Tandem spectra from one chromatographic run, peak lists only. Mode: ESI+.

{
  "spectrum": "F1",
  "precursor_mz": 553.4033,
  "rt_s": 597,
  "x": [263.2041,264.2055,313.1873,314.1910,315.1862,551.6558,553.4024],
  "intensity": [7,2,100,20,3,2,46]
}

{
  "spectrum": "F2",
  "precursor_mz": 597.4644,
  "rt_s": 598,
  "x": [79.0528,83.9938,125.1038,133.1044,134.0881,139.1160,141.1304,144.0899,161.0926,196.1790,217.1669,221.1488,279.2340,280.2423,294.2185,296.2406,299.2038,310.3095,312.3299,313.2833,314.2794,317.2168,319.2310,320.2281,368.2980,497.3651,563.4189,597.4593],
  "intensity": [12,11,11,23,10,10,11,12,10,10,12,11,15,13,10,11,12,10,12,11,11,76,10,13,10,21,10,100]
}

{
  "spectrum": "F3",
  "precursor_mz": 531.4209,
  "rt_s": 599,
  "x": [88.9871,89.0086,95.0874,97.1014,97.9309,98.1080,101.0459,105.0026,106.0062,106.9984,111.1187,113.1359,115.0238,121.1029,123.0135,123.0829,127.1490,147.0574,147.1326,159.0126,177.0251,195.0394,276.0135,291.2066,345.2168,346.2164,365.1110,366.1152],
  "intensity": [3,2,2,2,3,3,3,100,7,8,3,3,4,2,4,2,3,2,2,4,5,4,3,4,13,4,15,3]
}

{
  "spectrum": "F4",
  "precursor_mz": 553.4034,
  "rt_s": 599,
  "x": [87.0464,89.0631,105.0741,106.0893,109.1040,117.0945,133.0886,141.1847,205.1058,207.0572,227.2032,257.2152,263.2032,264.2105,270.2487,271.2530,288.2621,296.2646,307.2663,311.2978,313.1879,314.1925,315.1889,368.3230,369.3310,550.6465,551.6381,553.4016],
  "intensity": [4,4,3,9,3,3,4,3,3,3,4,3,8,5,34,16,7,3,4,3,100,25,5,4,3,12,5,23]
}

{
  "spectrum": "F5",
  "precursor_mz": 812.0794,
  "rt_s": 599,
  "x": [80.9465,87.0446,99.0574,99.0864,117.0951,145.0868,166.1401,175.1372,184.0763,200.1236,203.1330,204.1444,229.1475,233.1807,261.1798,262.1881,287.1862,319.2192,397.3092,452.3216,475.3054,533.3404,574.4008,649.4358,706.9763,707.4574,747.4915,792.5753],
  "intensity": [18,100,24,26,20,45,18,34,25,48,74,18,18,33,30,21,19,29,23,18,18,26,21,35,18,21,27,19]
}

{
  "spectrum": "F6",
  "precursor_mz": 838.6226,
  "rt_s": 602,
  "x": [87.0462,99.0827,115.0781,117.0946,118.0973,145.0893,175.1366,200.1249,203.1326,205.1396,229.1474,233.1820,234.1841,258.1670,261.1747,291.2282,319.2190,341.2052,349.2648,417.2562,435.3094,475.2962,482.3815,493.3441,591.3875,707.4738,765.5079,823.5412],
  "intensity": [80,22,24,45,10,33,30,13,100,12,16,22,12,16,32,10,12,12,18,12,18,11,10,10,18,12,18,13]
}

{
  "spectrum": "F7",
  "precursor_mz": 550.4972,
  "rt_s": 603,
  "x": [93.0688,104.0741,106.0904,108.0954,109.1043,117.0690,124.9384,133.0912,149.1413,157.1634,175.1486,198.9852,227.2035,270.2501,271.2532,272.2619,282.2991,284.8260,288.2568,313.1966,350.3203,366.0211,367.2582,417.2647,448.4012,511.3731,518.7226,530.8638],
  "intensity": [7,8,14,11,17,6,7,6,7,6,7,6,19,100,13,7,8,6,6,7,14,6,6,7,7,8,6,8]
}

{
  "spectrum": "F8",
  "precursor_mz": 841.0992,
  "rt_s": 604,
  "x": [87.0465,99.0822,115.0766,117.0937,145.0895,175.1390,200.1261,203.1322,204.1335,229.1465,233.1799,255.1604,258.1660,261.1755,287.1913,313.2063,359.2115,399.2475,417.2499,435.3035,475.2954,515.3367,533.3425,534.3488,591.3857,707.4789,765.5107,766.5256],
  "intensity": [100,18,12,72,22,34,21,60,15,15,21,9,19,15,13,8,13,11,11,10,13,11,8,8,11,10,18,9]
}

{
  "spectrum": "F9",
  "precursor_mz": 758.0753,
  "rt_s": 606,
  "x": [81.0342,99.0836,115.0774,117.0914,118.0948,156.9737,157.1255,175.1366,177.1205,184.0760,195.1502,206.1343,215.1706,218.9078,233.1852,255.1637,273.2075,282.2177,282.9094,369.3214,425.3758,429.3099,486.0331,489.0048,540.4280,728.5089,734.0031,756.5137],
  "intensity": [12,13,58,22,13,20,100,40,12,58,12,14,60,13,17,13,26,14,16,12,13,12,12,12,12,15,12,12]
}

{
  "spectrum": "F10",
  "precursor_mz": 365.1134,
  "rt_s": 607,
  "x": [80.9484,101.0621,137.1023,138.0000,138.8373,145.1046,157.0984,159.1232,185.0454,255.2267,259.2473,279.0974,299.1910,304.2430,305.0858,306.0836,347.1174,347.1767,361.8111,365.1124],
  "intensity": [8,8,8,12,8,5,20,8,12,8,9,6,7,7,8,11,5,7,5,100]
}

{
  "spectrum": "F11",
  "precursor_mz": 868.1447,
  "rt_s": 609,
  "x": [87.0462,88.0506,115.0778,117.0935,145.0890,146.0952,157.1278,159.1416,175.1368,200.1260,203.1313,229.1475,233.1809,235.1620,258.1668,261.1741,262.1820,287.1928,316.2144,319.2150,341.2074,359.2078,378.2668,417.2555,435.3173,475.2974,707.4800,823.5626],
  "intensity": [100,15,21,57,35,12,12,9,38,24,68,36,61,9,11,31,15,20,16,17,12,12,10,16,13,22,13,14]
}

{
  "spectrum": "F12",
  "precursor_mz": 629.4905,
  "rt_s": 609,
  "x": [101.0622,123.1229,155.1041,166.9872,175.1512,179.1119,181.1049,181.8280,209.1339,225.0626,227.1346,240.1543,248.2468,313.2883,314.2907,317.2201,318.2151,349.2519,355.0840,360.0476,378.3471,398.4442,456.3355,457.9677,585.4177,590.4888,627.1215,629.4934],
  "intensity": [7,7,7,8,8,7,7,6,7,7,7,7,7,13,8,22,11,7,8,7,8,6,6,8,7,6,6,100]
}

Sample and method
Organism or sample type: Homo sapiens
MS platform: maXis
Material: breast milk
Extract: 80% ethanol
Method: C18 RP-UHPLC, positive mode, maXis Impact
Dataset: Breast Milk metabolomics - Solvent Screen - take 2
Accession: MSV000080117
